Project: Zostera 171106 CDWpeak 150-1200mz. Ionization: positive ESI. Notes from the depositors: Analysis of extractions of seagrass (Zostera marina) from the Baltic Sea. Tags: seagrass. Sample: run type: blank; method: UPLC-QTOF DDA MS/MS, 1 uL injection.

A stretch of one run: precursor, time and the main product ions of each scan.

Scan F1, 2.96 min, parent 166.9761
150.000 [40] 151.033 [96] 151.042 [44] 155.966 [44]
155.974 [100] 163.959 [49] 164.806 [62]

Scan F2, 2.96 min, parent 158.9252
158.002 [20] 158.053 [1] 158.096 [100] 158.127 [1]
158.152 [1] 158.162 [3] 158.171 [3] 158.961 [3]
158.968 [1] 159.059 [2] 159.067 [2] 159.097 [18]
159.118 [3]

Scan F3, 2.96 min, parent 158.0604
157.024 [1] 157.040 [1] 157.078 [1] 157.088 [2]
157.105 [1] 158.001 [16] 158.096 [100] 158.150 [1]
158.161 [5] 158.171 [3]

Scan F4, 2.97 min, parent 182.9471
154.098 [49] 155.085 [100] 155.104 [47] 181.102 [17]

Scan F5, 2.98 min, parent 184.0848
154.096 [52] 155.087 [100] 155.105 [76]

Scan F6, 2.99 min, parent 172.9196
154.964 [6] 155.084 [5] 155.965 [4] 158.003 [100]
158.953 [7]

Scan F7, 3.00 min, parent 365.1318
185.129 [6] 203.057 [6] 243.889 [6] 253.128 [6]
268.891 [6] 273.137 [7] 305.996 [6] 307.301 [7]
321.116 [26] 321.128 [24] 326.106 [8] 347.169 [100]
348.177 [11] 350.192 [9]

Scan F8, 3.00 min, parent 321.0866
184.031 [40] 190.034 [31] 201.110 [100] 201.116 [51]
238.826 [40] 239.006 [35] 242.040 [31] 261.030 [30]
263.111 [62] 265.090 [35] 279.093 [65] 279.104 [38]
281.047 [31] 303.148 [50]

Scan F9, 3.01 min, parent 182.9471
154.098 [44] 155.088 [100] 155.102 [20] 157.065 [7]
165.089 [18] 167.013 [11] 181.097 [13] 181.104 [25]

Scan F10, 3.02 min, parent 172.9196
155.087 [22] 155.973 [5] 158.003 [100] 158.959 [12]
159.023 [5] 159.080 [4]

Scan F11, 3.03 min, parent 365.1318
185.046 [26] 207.922 [19] 217.120 [18] 231.050 [19]
258.125 [23] 284.848 [18] 308.962 [21] 319.064 [19]
321.125 [34] 321.156 [27] 328.078 [33] 339.217 [25]
347.170 [100] 348.178 [28]

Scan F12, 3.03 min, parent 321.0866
185.121 [13] 191.030 [10] 201.113 [100] 202.118 [11]
203.129 [26] 222.116 [12] 238.831 [9] 239.871 [10]
243.055 [10] 281.135 [19] 282.904 [21] 300.135 [10]
303.151 [10] 321.089 [10]

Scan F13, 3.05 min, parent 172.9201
155.079 [10] 155.086 [40] 158.002 [100] 158.966 [5]
159.098 [6]

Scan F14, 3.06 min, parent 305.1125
176.129 [8] 185.119 [100] 186.122 [21] 187.134 [49]
210.821 [8] 217.857 [11] 219.819 [23] 226.882 [16]
235.874 [13] 249.089 [16] 250.096 [85] 250.109 [75]
266.048 [12] 276.168 [9]

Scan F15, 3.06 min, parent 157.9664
156.987 [1] 157.038 [1] 157.049 [1] 157.084 [4]
157.105 [1] 157.111 [1] 157.124 [1] 157.947 [1]
158.003 [38] 158.040 [1] 158.059 [2] 158.096 [100]
158.149 [1] 158.160 [4]

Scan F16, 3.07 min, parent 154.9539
153.993 [15] 154.009 [3] 154.121 [6] 154.160 [8]
154.165 [3] 154.989 [56] 155.031 [2] 155.064 [5]
155.073 [16] 155.087 [6] 155.096 [7] 155.124 [100]
155.149 [11] 155.156 [28]

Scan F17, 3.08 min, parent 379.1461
165.070 [26] 194.092 [42] 226.878 [48] 247.989 [30]
258.043 [27] 278.919 [28] 281.851 [24] 300.976 [59]
323.835 [39] 324.057 [100] 346.770 [31] 361.181 [33]
362.158 [27] 365.126 [30]

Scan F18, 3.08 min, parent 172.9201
153.971 [5] 155.087 [25] 158.003 [100] 158.960 [7]

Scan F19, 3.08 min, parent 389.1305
179.002 [64] 234.993 [82] 241.092 [82] 247.048 [80]
251.049 [67] 262.013 [67] 277.049 [73] 299.018 [75]
303.895 [73] 309.149 [80] 311.182 [100] 316.045 [91]
338.974 [80] 358.264 [73]

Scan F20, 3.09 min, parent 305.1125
168.105 [6] 171.101 [6] 172.960 [11] 184.138 [5]
185.117 [96] 187.128 [17] 187.146 [5] 217.862 [16]
250.099 [100] 261.068 [5] 262.991 [5] 263.852 [5]
263.983 [8] 267.855 [8]

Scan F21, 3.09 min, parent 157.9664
157.056 [1] 157.068 [1] 157.081 [4] 157.091 [2]
157.100 [2] 157.111 [1] 157.126 [1] 157.996 [9]
158.004 [30] 158.076 [2] 158.097 [100] 158.154 [1]
158.166 [5] 158.174 [1]

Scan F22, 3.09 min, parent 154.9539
154.000 [16] 154.068 [8] 154.074 [3] 154.089 [5]
154.103 [7] 154.157 [9] 154.967 [6] 154.992 [75]
155.067 [30] 155.085 [5] 155.092 [5] 155.111 [16]
155.126 [100] 155.153 [23]

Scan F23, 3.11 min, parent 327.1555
177.112 [100] 195.125 [8] 221.138 [11] 239.148 [16]
246.869 [5] 283.175 [15] 285.104 [6]

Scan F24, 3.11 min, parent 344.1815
177.111 [24] 283.178 [8] 327.202 [100] 328.207 [11]

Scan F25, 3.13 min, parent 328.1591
177.112 [100] 178.116 [20] 221.141 [16] 226.031 [9]
239.143 [21] 240.156 [21] 244.861 [9] 246.861 [24]
246.872 [14] 268.897 [12] 269.089 [13] 271.026 [9]
283.176 [17] 328.163 [15]

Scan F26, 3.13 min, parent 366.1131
266.882 [13] 281.082 [100] 309.063 [14] 309.078 [26]
309.091 [12] 351.150 [13] 366.110 [11]

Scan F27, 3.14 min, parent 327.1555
161.029 [9] 171.108 [14] 177.109 [100] 177.119 [35]
179.099 [8] 202.868 [11] 221.138 [19] 240.152 [11]
245.860 [8] 246.864 [86] 247.896 [19] 283.175 [16]
285.101 [57] 285.117 [11]

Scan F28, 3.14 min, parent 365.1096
204.095 [17] 245.127 [18] 245.145 [17] 265.092 [36]
281.080 [100] 283.893 [17] 296.128 [16] 303.071 [21]
305.161 [20] 306.163 [58] 307.165 [27] 309.071 [47]
321.135 [21] 351.170 [22]

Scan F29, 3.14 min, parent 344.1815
177.105 [8] 177.115 [14] 285.065 [11] 301.077 [8]
301.162 [4] 302.080 [13] 303.071 [6] 303.143 [4]
314.158 [6] 327.201 [100] 328.205 [7] 339.199 [6]

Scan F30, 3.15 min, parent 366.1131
187.106 [15] 193.050 [15] 214.051 [14] 239.967 [10]
258.080 [10] 263.109 [13] 265.084 [18] 281.065 [17]
281.082 [100] 282.085 [10] 309.076 [77] 309.091 [23]
333.039 [10] 358.190 [11]
